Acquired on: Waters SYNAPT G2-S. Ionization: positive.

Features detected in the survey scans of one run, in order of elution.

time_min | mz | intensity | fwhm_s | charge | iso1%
22.43 | 606.961 | 8.6e2 | 7 | 1 | 20
22.43 | 691.588 | 2.1e3 | 11 | 1 | 44
22.43 | 447.339 | 6.1e2 | 2 | - | -
22.44 | 710.198 | 6.2e2 | 3 | 1 | 42
22.44 | 124.086 | 5.4e2 | 3 | - | -
22.47 | 692.591 | 1.0e3 | 6 | - | -
22.47 | 315.249 | 5.6e2 | 4 | - | -
22.48 | 337.230 | 9.7e2 | 5 | 1 | 35
22.49 | 270.276 | 7.0e3 | 5 | 1 | 17
22.51 | 167.032 | 1.2e3 | 7 | - | -
22.51 | 469.323 | 9.4e2 | 7 | - | -
22.51 | 259.187 | 6.3e2 | 8 | - | -
22.51 | 241.177 | 1.3e3 | 6 | - | -
22.51 | 394.296 | 1.0e3 | 7 | 1 | 12
22.51 | 397.288 | 5.4e2 | 7 | - | -
22.52 | 414.264 | 2.2e3 | 8 | 1 | 17
22.52 | 129.054 | 1.0e3 | 9 | - | -
22.52 | 371.312 | 8.5e2 | 8 | 1 | 32
22.52 | 409.266 | 1.3e3 | 6 | 1 | 24
22.52 | 147.064 | 6.4e2 | 5 | - | -
22.53 | 393.293 | 3.6e3 | 9 | - | -
22.54 | 413.261 | 8.6e3 | 8 | - | -
22.54 | 429.235 | 5.4e3 | 8 | 1 | 24
22.54 | 149.022 | 3.7e3 | 7 | 1 | 14
22.54 | 391.279 | 1.6e3 | 8 | 1 | 30
22.54 | 279.156 | 1.3e3 | 7 | - | -
22.54 | 803.531 | 1.3e3 | 3 | 1 | 41
22.54 | 606.966 | 7.8e2 | 1 | - | -
22.54 | 485.297 | 6.5e2 | 7 | - | -
22.54 | 545.450 | 6.3e2 | 5 | - | -
22.54 | 282.276 | 8.9e2 | 4 | - | -
22.54 | 783.563 | 6.5e2 | 5 | - | -
22.54 | 469.324 | 1.0e3 | 2 | - | -
22.54 | 121.027 | 5.5e2 | 6 | - | -
22.55 | 570.589 | 3.4e3 | 9 | 1 | 48
22.55 | 606.459 | 1.1e3 | 4 | 1 | 38
22.55 | 71.085 | 7.3e2 | 6 | - | -
22.55 | 487.328 | 8.6e2 | 6 | 1 | 40
22.55 | 447.342 | 6.4e2 | 5 | 1 | 24
22.59 | 641.582 | 1.0e3 | 8 | - | -
22.59 | 332.327 | 8.7e2 | 12 | - | -
22.59 | 638.599 | 8.6e2 | 8 | - | -
22.59 | 383.311 | 6.9e2 | 6 | - | -
22.60 | 720.296 | 5.6e2 | 3 | - | -
22.61 | 720.290 | 7.7e2 | 5 | - | -
22.61 | 545.453 | 7.2e2 | 13 | - | -
22.63 | 640.578 | 2.7e3 | 9 | 1 | 20
22.63 | 565.379 | 7.3e2 | 12 | - | -
22.66 | 896.453 | 1.0e3 | 3 | 1 | 48
22.67 | 270.276 | 6.5e2 | 5 | - | -
22.68 | 544.450 | 2.2e3 | 23 | - | -
22.69 | 549.410 | 5.7e2 | 2 | - | -
22.69 | 441.292 | 8.5e2 | 15 | - | -
22.70 | 457.266 | 5.5e2 | 8 | 1 | 32
22.70 | 355.280 | 1.9e3 | 19 | - | -
22.71 | 549.405 | 7.2e2 | 14 | - | -
22.73 | 570.593 | 8.5e2 | 2 | - | -
22.73 | 664.504 | 6.5e2 | 1 | - | -
22.73 | 565.381 | 5.5e2 | 3 | 1 | 47
22.74 | 327.249 | 7.7e2 | 17 | - | -
22.76 | 625.356 | 5.4e2 | 7 | - | -
22.76 | 516.419 | 1.7e3 | 12 | 1 | 43
22.76 | 664.495 | 5.6e2 | 1 | - | -
22.77 | 474.315 | 1.6e3 | 6 | - | -
22.77 | 495.293 | 6.0e2 | 3 | 1 | 31
22.77 | 361.188 | 9.2e2 | 4 | - | -
22.77 | 417.250 | 9.0e2 | 5 | - | -
22.77 | 537.348 | 6.3e2 | 8 | - | -
22.78 | 521.374 | 7.6e2 | 9 | - | -
22.79 | 473.312 | 5.3e3 | 6 | - | -
22.80 | 249.065 | 9.4e2 | 6 | - | -
22.80 | 141.982 | 6.2e2 | 5 | - | -
22.83 | 139.987 | 1.2e3 | 10 | - | -
22.83 | 98.961 | 1.5e3 | 8 | - | -
22.84 | 338.338 | 9.2e2 | 6 | - | -
22.86 | 115.957 | 6.2e2 | 9 | - | -
22.86 | 206.883 | 5.6e2 | 3 | - | -
22.87 | 84.959 | 4.9e3 | 6 | - | -
22.87 | 232.887 | 7.7e2 | 5 | - | -
22.87 | 214.915 | 7.1e3 | 4 | 1 | 4
22.87 | 344.871 | 1.1e3 | 3 | - | -
22.88 | 125.985 | 2.0e3 | 6 | - | -
22.88 | 204.887 | 1.3e3 | 4 | - | -
23.08 | 312.322 | 1.3e3 | 14 | - | -
23.09 | 125.985 | 5.7e2 | 3 | - | -
23.21 | 137.986 | 8.0e2 | 3 | - | -
23.22 | 312.324 | 5.6e2 | 7 | - | -
23.23 | 98.961 | 6.2e2 | 5 | - | -
23.38 | 98.961 | 5.7e2 | 5 | - | -
23.40 | 98.962 | 5.4e2 | 1 | - | -
23.42 | 131.929 | 5.4e2 | 5 | - | -
23.50 | 97.968 | 8.5e2 | 12 | - | -
23.54 | 137.986 | 1.9e3 | 31 | - | -
23.56 | 262.854 | 6.2e2 | 3 | - | -
23.56 | 141.957 | 6.0e2 | 12 | - | -
23.59 | 113.963 | 1.6e3 | 59 | - | -
23.66 | 97.968 | 9.1e2 | 5 | - | -
23.67 | 126.970 | 8.1e2 | 23 | - | -
23.72 | 97.968 | 9.2e2 | 14 | 1 | 12
23.83 | 137.986 | 1.8e3 | 35 | 1 | 6
23.91 | 97.968 | 8.5e2 | 10 | - | -
23.95 | 131.929 | 6.4e2 | 7 | - | -
24.02 | 141.957 | 6.0e2 | 2 | - | -
24.55 | 131.928 | 6.9e2 | 9 | - | -
24.61 | 158.960 | 6.2e2 | 5 | - | -
24.86 | 97.968 | 7.3e2 | 6 | - | -
24.95 | 97.968 | 6.8e2 | 2 | - | -
